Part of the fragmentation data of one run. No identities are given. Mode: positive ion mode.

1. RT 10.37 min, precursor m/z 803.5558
masses = [81.031,99.083,117.092,200.119,305.872,467.310,525.358,525.865,679.461,795.546,800.560,800.894,801.233,801.567,801.848,801.906,802.013,803.555]
heights = [51,70,79,54,43,56,45,57,87,82,121,195,228,197,54,119,45,999]

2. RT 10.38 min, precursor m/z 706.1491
masses = [81.031,117.090,156.096,175.131,337.106,365.137,366.136,467.324,496.319,686.449,686.808,687.030,687.139,687.470,687.804,703.829,704.477,706.146]
heights = [48,71,59,41,46,999,124,41,48,54,238,44,354,161,87,56,96,680]

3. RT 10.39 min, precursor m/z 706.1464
masses = [87.042,117.091,157.124,351.225,365.137,366.140,387.236,686.802,687.138,687.475,687.809,703.828,704.154,704.487,706.149]
heights = [57,56,41,53,999,158,47,291,238,126,71,42,47,97,704]

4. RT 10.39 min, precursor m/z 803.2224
masses = [87.042,175.131,229.141,287.180,409.267,429.732,438.280,447.289,496.829,574.393,793.327,795.549,800.559,800.878,801.224,801.560,801.648,803.225]
heights = [43,49,44,33,67,34,33,38,43,43,36,67,180,114,140,129,55,999]

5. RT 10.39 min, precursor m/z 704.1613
masses = [175.129,267.173,337.102,365.135,366.136,389.258,409.270,467.813,525.351,679.449,686.804,687.138,687.468,698.838,700.568,700.815,701.578,702.509]
heights = [66,64,58,999,74,60,89,56,79,62,80,163,60,57,71,57,70,68]

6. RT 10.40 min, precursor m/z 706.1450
masses = [87.044,115.076,117.089,175.136,186.122,301.210,365.136,366.139,438.293,445.283,621.417,686.810,687.137,687.470,687.805,704.163,704.480,706.150]
heights = [170,47,48,88,53,44,986,285,51,48,50,189,299,124,50,113,128,999]

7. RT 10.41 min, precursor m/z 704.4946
masses = [81.031,87.046,117.094,247.831,302.708,313.206,337.107,365.136,366.137,389.258,437.276,447.290,669.433,686.799,687.135,687.490,702.499,704.490]
heights = [70,69,58,83,61,73,113,999,216,87,59,72,61,207,97,162,120,201]

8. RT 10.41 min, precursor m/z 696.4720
masses = [87.043,99.082,117.084,157.102,200.128,278.695,305.876,331.200,387.233,416.316,525.343,559.515,692.796,693.462,694.477,694.515,694.815,696.466]
heights = [206,169,161,238,206,139,137,137,150,412,217,187,198,252,276,187,241,999]

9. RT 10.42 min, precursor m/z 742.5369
masses = [83.061,149.011,159.138,226.957,337.094,460.278,461.275,590.741,650.205,686.806,687.138,687.475,687.799,735.044,739.354,739.479,739.507,742.529]
heights = [141,98,133,98,126,425,108,98,108,612,747,546,289,111,133,116,108,999]

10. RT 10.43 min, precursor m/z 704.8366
masses = [87.045,117.093,186.121,200.121,233.178,258.165,325.213,330.229,365.137,366.139,380.246,467.309,503.328,679.472,686.805,687.130,687.463,704.829]
heights = [84,57,48,48,78,51,54,57,999,95,58,55,49,54,80,89,54,178]

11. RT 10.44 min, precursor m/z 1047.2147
masses = [81.031,87.045,145.088,337.108,738.506,795.527,960.658,983.500,1018.730,1019.211,1024.209,1042.713,1043.790,1044.246,1044.572,1044.725,1045.246,1047.208]
heights = [48,98,41,72,38,34,45,35,62,76,45,44,45,183,37,217,165,999]

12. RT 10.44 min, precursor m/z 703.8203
masses = [81.031,87.044,117.095,200.124,233.174,266.839,267.183,273.186,313.203,365.137,366.136,447.295,467.306,505.332,525.848,679.450,700.468,703.814]
heights = [112,184,159,134,117,81,75,156,78,999,120,92,101,91,104,118,90,209]

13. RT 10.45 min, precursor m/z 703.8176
masses = [81.032,87.046,117.092,175.135,186.125,229.140,233.172,247.832,267.179,305.871,313.202,365.085,365.136,366.138,389.252,505.338,699.984,703.812]
heights = [135,291,200,173,197,120,143,134,161,140,199,122,999,136,151,160,142,387]

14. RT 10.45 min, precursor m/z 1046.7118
masses = [87.045,157.121,337.102,365.148,461.831,559.522,563.383,621.415,994.678,1018.713,1019.179,1023.702,1024.208,1024.703,1043.733,1044.212,1044.727,1046.708]
heights = [113,35,55,41,28,28,43,26,38,71,31,63,56,86,28,145,228,999]

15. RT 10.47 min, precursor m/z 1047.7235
masses = [87.044,371.236,505.347,737.507,1018.704,1023.702,1024.205,1024.714,1025.206,1044.004,1044.177,1044.236,1044.731,1045.092,1045.243,1045.743,1046.206,1047.728]
heights = [63,28,39,35,33,60,40,22,46,26,23,107,167,24,141,94,31,999]

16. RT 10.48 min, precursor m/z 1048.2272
masses = [87.043,117.094,737.500,1023.695,1024.214,1044.239,1044.723,1045.249,1045.749,1046.258,1046.535,1046.711,1048.229]
heights = [79,65,48,65,56,91,147,200,115,109,70,999,966]

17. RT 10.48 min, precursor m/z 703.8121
masses = [81.031,87.044,101.095,117.090,233.180,244.167,305.874,365.138,389.251,409.265,438.289,447.295,467.318,496.831,505.342,621.424,699.986,703.816]
heights = [363,350,177,256,220,163,168,999,170,182,155,281,168,142,232,246,239,209]

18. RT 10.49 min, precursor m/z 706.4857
masses = [117.092,175.134,186.123,233.179,244.166,273.186,365.137,366.140,447.292,467.311,679.462,687.140,703.817,704.153,704.497,704.828,704.979,706.486]
heights = [46,34,25,22,42,25,184,39,29,29,24,28,51,74,71,95,24,999]

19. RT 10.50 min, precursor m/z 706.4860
masses = [81.032,87.044,99.082,117.092,175.134,186.124,244.165,267.181,305.872,365.138,467.312,563.379,679.462,703.820,704.157,704.499,704.837,706.487]
heights = [33,54,22,32,26,21,23,32,21,133,24,22,22,35,42,76,58,999]

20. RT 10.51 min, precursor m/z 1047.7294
masses = [87.043,261.168,563.382,621.420,679.464,737.518,738.513,795.555,911.623,1023.719,1024.204,1024.697,1044.120,1044.235,1044.734,1045.246,1045.753,1047.725]
heights = [68,17,22,37,15,18,23,17,16,29,29,29,16,105,117,171,120,999]

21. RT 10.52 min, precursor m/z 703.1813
masses = [81.031,87.043,117.094,157.121,175.134,215.148,273.187,305.873,365.135,389.253,447.301,467.308,496.336,505.339,525.352,621.417,679.467,699.470]
heights = [636,417,484,338,393,663,486,475,999,391,365,491,376,531,408,572,551,407]

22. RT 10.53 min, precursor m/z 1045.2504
masses = [87.044,117.090,157.120,175.132,505.340,563.386,621.424,622.416,679.459,737.501,795.562,853.587,911.624,969.671,1023.697,1024.214,1043.270,1045.250]
heights = [637,237,181,192,166,196,337,183,151,235,302,218,186,194,181,216,214,999]

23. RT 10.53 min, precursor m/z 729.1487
masses = [685.438,686.441,687.452,706.151,706.487,706.825,707.153,725.494,725.840,726.169,727.388,727.474]
heights = [999,553,91,260,409,233,99,87,69,71,44,239]

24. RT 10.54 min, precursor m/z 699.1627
masses = [81.033,87.045,99.081,117.091,157.123,175.136,233.174,267.181,389.249,409.269,447.289,467.308,496.338,559.520,621.417,679.464,696.139,696.480]
heights = [500,773,485,999,482,537,407,453,627,598,651,520,523,450,569,482,479,560]

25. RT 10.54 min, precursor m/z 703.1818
masses = [87.046,117.091,175.133,247.831,267.181,365.139,389.254,438.290,447.295,467.308,467.814,496.332,505.336,563.382,564.384,621.423,679.458,699.482]
heights = [538,999,559,610,770,967,574,533,931,700,542,495,747,593,508,660,806,863]

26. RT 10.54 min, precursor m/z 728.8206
masses = [87.045,273.192,685.436,686.442,687.444,705.486,706.149,706.488,706.824,707.151,707.494,707.832,724.818,725.177,725.496,725.834,726.158,726.493]
heights = [112,56,999,765,132,116,467,428,400,126,85,57,121,64,151,94,48,89]

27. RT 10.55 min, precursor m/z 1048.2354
masses = [99.081,621.422,679.468,737.502,738.511,795.546,853.586,854.594,1023.713,1024.229,1027.722,1044.233,1044.728,1045.254,1045.756,1046.260,1046.712,1048.234]
heights = [15,12,26,41,13,13,24,12,10,10,15,54,58,162,124,102,239,999]

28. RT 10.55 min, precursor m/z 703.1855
masses = [81.031,87.044,117.091,233.176,267.178,305.873,325.223,365.138,389.251,409.267,438.289,447.291,467.310,496.335,505.335,563.376,621.422,679.457]
heights = [486,475,981,522,745,536,626,999,583,477,643,599,848,614,506,730,524,825]

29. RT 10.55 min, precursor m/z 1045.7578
masses = [87.044,175.129,447.295,505.355,563.378,564.380,679.458,737.503,738.517,795.546,853.588,854.598,912.630,1023.708,1024.215,1041.744,1044.229,1045.751]
heights = [199,146,173,128,150,160,280,263,134,219,199,214,131,163,227,135,316,999]

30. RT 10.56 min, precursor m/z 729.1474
masses = [87.045,685.357,685.440,686.445,687.430,705.479,706.153,706.489,706.579,706.820,707.154,707.479,725.156,725.496,725.833,726.169,727.476]
heights = [82,53,999,473,62,112,394,581,41,418,147,82,52,148,146,128,234]

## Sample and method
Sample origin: Homo sapiens
Mass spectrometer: maXis
Material: feces
Dataset: Danone fermentation study
Keywords: fecal, fermentation, fermented foods
